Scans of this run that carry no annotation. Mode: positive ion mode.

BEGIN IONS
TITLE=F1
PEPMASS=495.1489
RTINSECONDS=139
495.1487 999
493.2213 70
485.2797 81
478.0063 84
477.0513 64
437.1268 75
430.1630 70
428.2052 64
381.9968 70
376.2130 77
375.1988 90
371.8453 70
319.1078 75
300.6968 75
298.0687 73
297.0372 70
275.0106 59
270.9886 62
244.1281 73
203.0947 57
196.0623 75
187.0755 66
END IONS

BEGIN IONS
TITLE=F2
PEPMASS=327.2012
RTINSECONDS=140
327.2018 989
324.1570 41
314.0153 47
311.1385 51
310.1335 36
285.8381 36
283.1717 57
265.1199 39
241.1600 38
239.1436 75
221.1425 105
182.0812 55
177.1129 406
164.1008 37
136.0766 47
134.0906 60
133.0875 999
120.0822 354
107.0704 42
103.0406 50
90.0625 71
89.0613 871
END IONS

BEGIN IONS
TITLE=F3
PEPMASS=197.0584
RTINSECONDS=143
197.0583 999
195.0561 7
191.9343 5
177.0451 12
169.0464 6
168.0549 416
163.0263 7
159.0500 21
156.0499 7
155.0489 58
148.0581 22
146.0422 65
144.0575 5
142.0409 12
139.0529 45
133.0364 19
133.0183 10
132.9824 7
126.0443 44
117.0403 7
113.0371 10
107.0182 7
END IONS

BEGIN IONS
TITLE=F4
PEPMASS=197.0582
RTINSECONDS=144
197.0581 999
181.0386 6
169.0606 7
168.9988 7
168.0556 344
168.0293 7
163.0285 9
159.0500 16
156.0476 7
155.0485 57
148.0591 31
146.0427 80
139.0530 37
135.0476 8
133.0340 16
133.0120 7
126.0447 27
124.0282 6
122.0413 7
111.0203 6
108.0421 9
107.0199 10
END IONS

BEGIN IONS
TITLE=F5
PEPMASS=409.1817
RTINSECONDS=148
409.1831 999
407.1885 657
407.1467 125
402.1086 32
362.1862 26
349.1834 43
340.0068 31
339.7810 27
320.1416 28
319.1375 34
276.1417 27
265.1370 24
258.1592 43
243.1233 56
241.0859 25
231.0843 26
197.0239 34
189.0488 32
184.0723 24
158.0941 26
120.0821 43
116.0743 31
END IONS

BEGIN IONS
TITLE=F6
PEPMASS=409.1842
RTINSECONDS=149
407.1891 999
350.1877 18
349.1833 115
END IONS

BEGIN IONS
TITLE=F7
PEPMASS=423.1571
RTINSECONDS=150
423.1567 355
421.1687 999
364.1656 35
363.1617 156
321.1272 15
305.1587 22
277.0953 13
251.0809 20
233.0696 21
207.0557 13
END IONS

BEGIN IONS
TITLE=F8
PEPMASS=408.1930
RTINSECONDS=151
408.1930 999
350.1871 102
349.1842 502
END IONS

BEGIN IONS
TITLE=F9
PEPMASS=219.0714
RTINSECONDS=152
219.0716 999
207.0547 21
203.0566 12
195.0542 15
191.0638 14
190.0686 367
181.0622 88
177.0507 21
168.0553 309
163.0300 19
161.0654 159
159.0518 32
155.0470 72
152.0606 24
148.0574 33
146.0428 127
145.0172 12
139.0534 101
135.0501 23
133.0340 23
126.0455 35
103.0404 17
END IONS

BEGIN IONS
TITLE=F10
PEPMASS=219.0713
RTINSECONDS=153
219.0712 999
207.0546 16
196.0565 10
195.0544 10
190.0686 250
181.0649 47
177.0440 23
169.0555 10
168.0556 183
163.0277 21
161.0652 86
159.0497 46
155.0475 64
152.0605 11
148.0597 26
146.0427 91
139.0516 49
135.0490 13
133.0162 22
126.0443 42
120.0270 10
103.0389 11
END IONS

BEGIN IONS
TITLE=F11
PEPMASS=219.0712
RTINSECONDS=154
219.0710 999
207.0576 12
203.2364 12
196.0690 35
195.0535 12
190.0695 366
189.0489 11
181.0618 81
177.0577 18
169.0572 14
168.0559 209
162.0659 19
161.0663 134
159.0487 45
155.0479 95
148.0582 30
146.0432 69
139.0527 57
134.0462 12
126.0421 22
120.0114 11
91.0276 13
END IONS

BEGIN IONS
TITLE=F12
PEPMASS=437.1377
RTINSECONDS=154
437.1363 999
435.2191 121
425.7008 34
393.1479 22
380.1340 44
379.1295 96
349.1771 20
335.1461 30
321.1245 18
277.0971 31
265.0982 23
259.0875 22
251.0796 16
247.0889 41
233.0706 24
221.0695 20
207.0569 18
203.0689 23
189.0407 16
177.0452 34
159.0384 17
147.0771 22
END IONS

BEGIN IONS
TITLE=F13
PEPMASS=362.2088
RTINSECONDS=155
362.2111 65
360.1986 149
360.1509 60
359.7195 41
343.6611 41
321.0999 79
275.1154 45
263.1408 117
259.1466 62
247.1445 576
244.0616 48
229.9195 40
219.1491 353
219.0283 46
214.1312 40
213.1232 162
199.1757 45
185.1619 80
120.0812 395
117.0804 43
116.0714 999
86.0988 134
END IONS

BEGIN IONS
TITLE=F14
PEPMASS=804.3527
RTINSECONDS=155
804.3510 627
801.3187 45
619.1237 44
544.2492 152
543.2411 999
543.1791 46
541.5939 44
525.2360 45
469.0328 47
446.1902 54
360.1754 44
359.1674 50
349.1397 94
300.1498 65
295.1398 70
286.1065 47
262.1113 113
234.1232 174
195.1177 55
186.0863 43
126.0540 50
120.0799 50
END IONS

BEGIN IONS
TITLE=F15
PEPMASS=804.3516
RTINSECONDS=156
804.3496 999
545.2439 72
544.2396 308
543.2424 956
543.1853 54
527.2073 43
525.2204 79
446.1974 115
410.2061 47
359.1707 77
349.1331 48
300.1323 56
282.1458 86
262.1119 44
245.0798 42
244.0941 68
234.1199 42
216.0952 50
195.1095 61
167.0831 44
130.0693 52
120.0798 68
END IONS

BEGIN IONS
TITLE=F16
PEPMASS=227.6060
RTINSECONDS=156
225.0724 114
208.0562 94
207.0546 590
206.0970 103
205.0911 999
196.0851 61
189.0438 327
187.0294 63
183.0787 705
181.0366 184
164.0282 77
163.0288 238
161.0668 997
161.0126 80
159.0319 80
152.0583 105
148.0205 75
145.0173 215
143.0052 68
139.0532 103
111.0803 61
86.0983 58
END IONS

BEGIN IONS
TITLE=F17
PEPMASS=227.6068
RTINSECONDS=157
225.0609 77
208.0572 56
207.0564 544
206.0939 102
205.0921 999
189.0436 174
185.0820 60
184.0786 50
183.0801 527
163.0296 86
162.0668 72
161.0654 434
157.0240 42
156.9953 58
147.0553 51
145.0183 115
139.0549 77
139.0383 59
126.0449 47
117.0396 51
112.0843 40
104.0350 49
END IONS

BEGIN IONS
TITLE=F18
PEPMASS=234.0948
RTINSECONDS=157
234.0945 999
212.0807 26
207.0548 36
205.0921 243
203.0738 17
196.0883 15
190.0696 20
183.0782 148
181.0621 16
181.0379 17
174.0737 29
168.0540 48
163.0285 43
162.0718 15
161.0657 154
155.0480 17
152.0598 32
148.0593 14
146.0421 40
145.0176 15
139.0540 78
126.0456 25
END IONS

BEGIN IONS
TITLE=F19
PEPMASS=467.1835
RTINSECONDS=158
467.1838 931
465.1943 999
409.1738 13
408.1914 25
407.1895 246
366.1551 14
365.1486 34
349.1835 60
335.1385 17
321.1250 15
291.1159 20
277.0960 47
265.0940 11
251.0816 58
247.0875 11
233.0718 40
221.0688 15
207.0569 72
189.0437 40
177.0461 12
163.0287 20
145.0156 13
END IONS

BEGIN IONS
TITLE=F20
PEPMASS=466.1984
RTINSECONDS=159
466.1985 999
409.1962 27
408.1930 144
407.1893 849
350.1876 32
349.1840 197
END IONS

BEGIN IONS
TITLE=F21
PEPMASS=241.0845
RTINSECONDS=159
241.0850 999
233.0698 19
221.0708 18
218.0810 35
212.0815 190
207.0530 26
203.0769 104
195.0571 25
190.0683 123
183.0792 63
181.0634 52
177.0526 19
168.0555 183
163.0290 18
161.0660 131
159.0494 41
155.0467 34
152.0618 17
148.0579 20
146.0422 73
139.0516 70
126.0447 29
END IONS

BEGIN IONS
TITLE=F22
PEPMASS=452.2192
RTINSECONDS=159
452.2190 999
394.2145 83
393.2110 529
END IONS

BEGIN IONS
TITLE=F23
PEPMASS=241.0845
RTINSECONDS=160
241.0841 999
233.0714 26
221.0701 18
218.0823 46
212.0818 175
207.0573 34
203.0762 103
195.0577 17
190.0693 124
183.0801 60
181.0628 102
177.0588 21
168.0556 178
163.0258 23
161.0655 120
159.0506 54
155.0475 80
152.0607 31
148.0590 20
146.0423 75
139.0526 81
126.0437 19
END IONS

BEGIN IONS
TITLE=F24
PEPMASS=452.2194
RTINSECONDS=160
452.2194 999
394.2155 84
393.2112 503
END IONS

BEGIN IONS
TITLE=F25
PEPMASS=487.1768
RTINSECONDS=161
487.1744 999
485.2767 26
485.2302 25
485.1578 34
484.2715 121
484.1797 32
481.2744 19
477.8058 18
473.2546 14
467.1718 57
430.1762 44
429.1714 269
423.2320 15
398.7733 16
261.0408 16
253.0704 16
239.0910 26
233.0548 16
222.9933 15
207.0276 19
173.0968 15
87.0455 16
END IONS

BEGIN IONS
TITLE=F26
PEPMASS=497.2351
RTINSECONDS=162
497.2378 999
495.2402 363
495.0764 12
494.2538 15
450.9118 12
448.1280 13
438.2334 22
414.0588 13
408.1165 14
391.1253 12
374.6792 15
290.1015 13
277.1082 12
271.1784 13
263.1057 17
244.1432 13
235.1100 15
223.0237 19
211.1162 12
203.1107 16
185.1698 12
118.0187 14
END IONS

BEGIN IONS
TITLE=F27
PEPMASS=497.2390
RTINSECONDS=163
497.2424 57
495.2420 999
438.2407 29
437.2363 126
END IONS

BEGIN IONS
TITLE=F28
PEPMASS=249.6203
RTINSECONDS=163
235.1633 42
233.0696 487
231.0623 46
227.1042 999
218.1010 125
207.0560 313
205.0936 364
203.0680 42
196.0885 50
189.0423 178
187.0283 54
183.0748 119
181.0374 80
174.0745 72
163.0276 179
161.0668 296
153.0769 46
152.0659 58
145.0176 228
141.0674 40
138.0512 73
120.0816 58
END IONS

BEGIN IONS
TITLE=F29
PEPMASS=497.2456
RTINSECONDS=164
497.2472 48
495.2421 999
438.2399 28
437.2364 120
END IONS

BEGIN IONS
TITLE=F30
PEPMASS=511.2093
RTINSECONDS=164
511.2095 910
509.2222 999
509.1411 16
453.2164 26
452.2188 37
451.2152 223
409.1783 21
393.2111 75
291.1097 12
277.0958 31
251.0824 64
233.0706 53
221.0694 10
207.0522 59
189.0443 34
177.0460 13
163.0283 27
136.0791 12
END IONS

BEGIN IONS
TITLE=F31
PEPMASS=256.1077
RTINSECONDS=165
256.1078 999
251.0823 41
234.0943 23
233.0740 30
227.1075 68
225.0921 34
207.0535 41
205.0913 87
203.0750 31
196.0869 38
183.0802 65
181.0622 41
174.0726 63
168.0552 71
163.0290 32
161.0658 136
155.0473 26
148.0588 35
147.0541 20
146.0426 24
139.0534 44
126.0439 25
END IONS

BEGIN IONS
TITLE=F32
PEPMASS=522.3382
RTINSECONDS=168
522.3384 48
520.3334 908
505.3124 53
504.3106 218
503.3070 999
459.2806 28
415.2534 24
353.2173 17
327.2011 15
309.1919 34
283.1748 18
271.1314 21
265.1656 45
221.1391 74
178.1159 16
177.1131 212
134.0900 32
133.0867 420
131.0712 22
90.0636 16
89.0604 420
87.0447 32
END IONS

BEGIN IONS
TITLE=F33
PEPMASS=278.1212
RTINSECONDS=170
278.1209 999
251.0815 51
249.1155 63
233.0707 26
227.1040 147
225.0842 21
207.0560 71
205.0930 95
203.0766 44
196.0858 56
189.0428 24
183.0782 131
181.0619 46
174.0741 49
168.0553 103
161.0662 112
159.0501 47
155.0484 29
148.0570 37
146.0421 79
145.0166 22
139.0532 40
END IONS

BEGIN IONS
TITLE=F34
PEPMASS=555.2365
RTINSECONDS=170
555.2441 102
553.2473 999
496.2457 34
495.2418 144
438.2382 12
437.2368 45
END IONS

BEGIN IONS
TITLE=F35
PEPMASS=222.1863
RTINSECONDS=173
222.1859 999
198.0038 11
160.0819 7
135.0813 49
129.1080 5
122.0687 10
121.0661 127
107.0502 132
77.0400 6
END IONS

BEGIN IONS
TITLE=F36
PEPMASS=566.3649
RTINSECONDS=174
566.3635 60
564.3589 999
549.3377 36
548.3351 166
547.3326 660
503.3072 14
459.2797 13
397.2413 13
353.2200 16
309.1923 22
283.1733 11
265.1671 20
221.1389 40
178.1172 12
177.1128 156
175.0970 21
134.0898 27
133.0867 386
131.0709 20
90.0640 19
89.0602 390
87.0448 30
END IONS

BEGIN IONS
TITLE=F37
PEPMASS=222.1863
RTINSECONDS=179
222.1860 999
135.0812 59
122.0686 14
121.0655 145
108.0530 13
107.0501 97
END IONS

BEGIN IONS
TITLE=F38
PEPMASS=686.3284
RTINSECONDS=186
686.3281 999
683.3746 19
629.3270 39
628.3241 144
627.3206 568
570.3192 44
569.3146 184
END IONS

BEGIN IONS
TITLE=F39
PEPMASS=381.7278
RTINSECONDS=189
373.7173 175
373.2150 598
362.7250 121
362.2224 90
359.1839 119
277.0968 76
276.1558 69
254.1429 149
251.0789 76
232.1306 176
221.1398 135
210.1174 352
207.0540 93
188.1037 393
177.1144 339
166.0915 425
155.1009 78
144.0774 339
134.0906 82
133.0873 836
102.0693 86
89.0605 999
END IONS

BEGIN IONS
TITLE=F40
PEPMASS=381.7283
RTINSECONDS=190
373.7150 176
373.2139 396
362.7263 73
362.2256 100
359.6849 63
359.1862 77
277.0989 76
251.0810 95
240.1100 57
232.1288 151
221.1383 138
210.1172 309
207.0553 70
188.1044 257
177.1133 370
166.0908 506
155.0999 85
144.0784 359
134.0905 95
133.0872 628
103.0402 154
89.0601 999
END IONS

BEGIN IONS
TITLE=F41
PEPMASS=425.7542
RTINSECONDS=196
417.7470 275
417.2416 672
414.7670 132
407.2505 96
406.7535 174
406.2525 250
395.2274 95
283.1748 85
276.1578 145
265.1661 105
254.1419 134
243.1531 154
232.1306 247
221.1392 212
210.1163 260
199.1252 106
188.1024 442
177.1128 579
166.0912 434
144.0788 276
133.0875 964
89.0600 999
END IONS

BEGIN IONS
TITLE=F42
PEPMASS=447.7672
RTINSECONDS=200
439.7556 233
439.2597 360
439.2059 154
437.2785 106
436.7683 106
428.7662 121
428.2614 280
276.1538 118
265.1626 159
254.1454 111
221.1378 274
217.1121 105
210.1189 174
199.1273 115
193.0503 134
188.1051 381
177.1138 636
166.0912 248
144.0773 221
133.0857 999
117.0925 132
89.0607 913
END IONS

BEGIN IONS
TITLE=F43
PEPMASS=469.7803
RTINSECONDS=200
461.7680 201
461.2671 472
459.2920 190
458.7916 261
450.7795 117
450.2788 130
435.2178 99
254.1451 232
243.1533 145
232.1329 194
221.1385 212
210.1193 185
199.1279 122
188.1021 273
177.1125 657
166.0920 199
155.1009 104
144.0787 353
134.0892 159
133.0864 999
89.0608 895
80.0561 133
END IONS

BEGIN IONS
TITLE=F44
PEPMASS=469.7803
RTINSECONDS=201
461.7748 200
461.2659 539
459.2872 233
458.7895 270
450.7752 67
450.2784 376
298.1743 100
276.1569 147
265.1662 75
254.1425 119
243.1518 155
232.1320 143
221.1390 256
210.1183 304
199.1304 73
188.1023 259
177.1127 488
166.0907 167
144.0776 286
134.0919 79
133.0872 999
89.0600 776
END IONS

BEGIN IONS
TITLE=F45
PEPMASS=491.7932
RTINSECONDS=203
483.7806 186
483.2794 337
481.3025 102
480.7997 159
472.7962 91
472.2839 133
276.1600 86
254.1402 192
243.1528 99
232.1320 129
221.1393 160
210.1160 431
199.1263 170
188.1047 149
177.1138 577
166.0920 101
144.0786 136
133.0869 999
131.0717 91
102.0679 122
89.0605 869
80.0567 110
END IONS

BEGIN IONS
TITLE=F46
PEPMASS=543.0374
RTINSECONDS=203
543.0405 398
525.2961 45
358.9706 130
357.9691 496
356.9774 320
355.9720 999
327.9724 77
313.9960 81
313.0061 48
312.0026 350
310.9923 98
295.9888 125
293.9884 300
276.0035 97
274.9992 101
268.0079 56
266.0123 272
265.0052 104
175.9803 41
136.0831 45
133.0868 80
89.0604 48
END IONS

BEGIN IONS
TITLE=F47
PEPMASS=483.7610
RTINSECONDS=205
483.7605 297
481.2627 147
472.7904 155
261.1275 157
239.1203 246
235.1173 165
221.1405 332
217.1079 400
199.1243 174
195.0947 159
191.0843 203
188.1040 152
181.0599 175
177.1147 587
155.1022 133
147.0678 137
144.0778 214
133.0856 999
103.0400 999
102.0689 169
89.0604 992
87.0457 157
END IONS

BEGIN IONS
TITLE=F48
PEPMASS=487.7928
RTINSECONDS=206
486.2391 999
485.3077 119
480.7978 106
472.2951 119
469.2456 108
431.0081 103
349.1442 119
345.1501 189
263.1386 126
254.1424 130
251.1213 122
221.1393 272
207.1221 187
199.1230 146
177.1107 448
155.1017 144
144.0771 162
134.0881 108
133.0856 664
131.0729 119
103.0383 785
89.0614 301
END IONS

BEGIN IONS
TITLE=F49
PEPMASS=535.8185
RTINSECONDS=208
535.8170 559
533.8466 190
533.3403 118
528.3092 241
527.8087 331
527.3121 526
525.3358 284
524.8287 292
519.2434 144
295.6924 90
276.1555 260
254.1450 234
243.1568 148
232.1297 255
221.1373 191
210.1177 146
193.0503 293
188.1040 186
177.1135 473
166.0905 176
133.0868 950
89.0604 999
END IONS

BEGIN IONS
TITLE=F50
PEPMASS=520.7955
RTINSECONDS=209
512.2792 188
503.3102 110
481.2633 122
329.1965 104
269.1166 110
254.1440 125
235.1218 100
221.1405 188
199.1271 88
193.0481 218
185.2009 85
177.1136 296
168.1154 88
166.0949 118
151.0674 111
144.0832 116
133.0868 626
103.0402 215
90.0654 88
89.0606 999
87.0435 155
80.0546 102
END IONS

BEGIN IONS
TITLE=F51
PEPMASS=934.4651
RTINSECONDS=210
934.4612 999
731.3949 99
706.3239 155
688.2997 79
584.3166 79
583.3106 209
412.1854 70
356.1638 84
355.1632 830
229.1522 151
227.1258 97
226.1219 202
211.0836 86
205.1245 107
205.0976 135
198.1289 83
143.0866 70
131.0858 96
120.0822 150
115.0876 70
95.0513 68
81.0351 73
END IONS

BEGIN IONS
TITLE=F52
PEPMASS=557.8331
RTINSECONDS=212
557.8358 294
549.8124 153
549.3139 313
547.8394 79
547.3448 126
546.8417 306
353.2176 127
243.1495 97
239.1216 77
232.1300 116
229.1576 208
221.1388 186
199.1291 141
188.1052 240
177.1131 461
166.0908 142
151.0678 76
144.0816 76
134.0913 101
133.0872 999
102.0693 93
89.0599 824
END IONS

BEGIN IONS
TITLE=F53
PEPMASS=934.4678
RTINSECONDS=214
934.4641 999
707.3292 138
706.3130 144
678.3262 177
583.3102 365
559.2441 98
502.2393 91
373.1855 88
356.1714 101
355.1625 398
271.1327 89
243.1449 95
229.1578 91
226.1209 442
209.0937 100
175.1107 97
139.0829 77
132.0919 97
121.0677 125
120.0823 117
119.0874 129
93.0683 81
END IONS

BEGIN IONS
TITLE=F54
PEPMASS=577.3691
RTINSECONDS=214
577.3685 293
575.8011 154
575.3034 232
574.7922 635
574.2916 762
571.8453 156
571.3345 386
569.3602 201
568.8533 358
545.2943 145
265.1637 266
252.1792 127
221.1395 476
193.0564 148
188.1026 121
177.1120 572
166.0885 125
144.0788 177
133.0865 999
103.0400 579
102.0663 127
89.0583 237
END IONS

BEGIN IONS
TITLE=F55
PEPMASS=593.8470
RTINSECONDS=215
591.8615 76
591.3704 134
590.8698 92
582.3553 140
327.2039 64
295.6919 74
283.1803 80
265.1655 87
243.1514 120
230.1662 61
221.1378 208
210.1165 145
199.1248 83
188.1052 109
177.1109 314
166.0908 85
144.0763 92
133.0874 999
117.0930 67
102.0698 62
89.0603 784
87.0449 102
END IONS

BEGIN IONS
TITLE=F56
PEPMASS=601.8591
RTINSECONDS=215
601.8611 999
600.3022 138
599.8810 272
599.3790 349
599.2328 129
594.3480 131
593.8502 429
593.3481 614
591.8716 149
591.3765 166
590.8698 277
582.3560 130
254.1454 152
221.1412 131
210.1165 160
199.1264 142
188.1027 140
177.1139 449
166.0938 206
144.0790 106
133.0874 760
89.0605 791
END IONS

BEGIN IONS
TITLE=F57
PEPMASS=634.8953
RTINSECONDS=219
634.8950 267
633.3426 562
631.8701 103
627.3760 105
265.1593 157
263.1620 127
261.1342 128
221.1478 127
199.1287 244
177.1111 400
169.0839 107
168.1081 135
166.0904 240
151.0692 113
147.0677 118
133.0868 999
124.0798 118
119.0883 122
89.0612 459
87.0470 175
80.0560 103
79.0569 98
END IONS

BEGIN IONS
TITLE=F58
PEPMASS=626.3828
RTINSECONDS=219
624.3788 61
624.0347 286
623.8696 62
623.3231 55
623.0336 999
622.0518 78
541.0042 105
476.9968 57
351.9602 62
265.1544 52
245.9358 51
243.1520 68
227.1007 49
221.1395 127
199.1286 69
177.1150 289
151.1137 53
133.0868 380
131.0713 71
103.0399 136
89.0603 308
80.0554 55
END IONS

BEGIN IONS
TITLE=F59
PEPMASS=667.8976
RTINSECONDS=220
667.8961 999
665.9242 375
665.4211 549
659.8901 142
659.3867 440
657.9075 98
657.4098 321
656.9068 384
651.3263 121
307.1904 90
276.1628 89
265.1650 76
254.1408 97
193.0500 275
177.1136 230
166.0889 139
144.0791 89
133.0869 796
131.0894 67
124.0818 115
95.0851 76
89.0608 316
END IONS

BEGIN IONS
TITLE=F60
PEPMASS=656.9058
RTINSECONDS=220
656.9102 253
655.3514 489
655.3002 128
654.3837 147
653.8787 181
653.3834 212
648.3867 128
435.2157 128
362.2289 126
274.1736 202
263.1480 108
254.1478 208
232.1283 143
230.1642 120
223.1279 118
221.1407 347
177.1119 481
176.1090 133
166.0911 124
133.0855 999
133.0643 131
89.0599 459
END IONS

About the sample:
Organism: Homo sapiens
Acquired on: maXis impact HD
Sample: material: stool (fecal swab); extract: 90% ethanol-water; method: reverse-phase C18 LC-MS, maXis Impact HD qTOF
Project: American Gut Phase 1 - Metabolomics
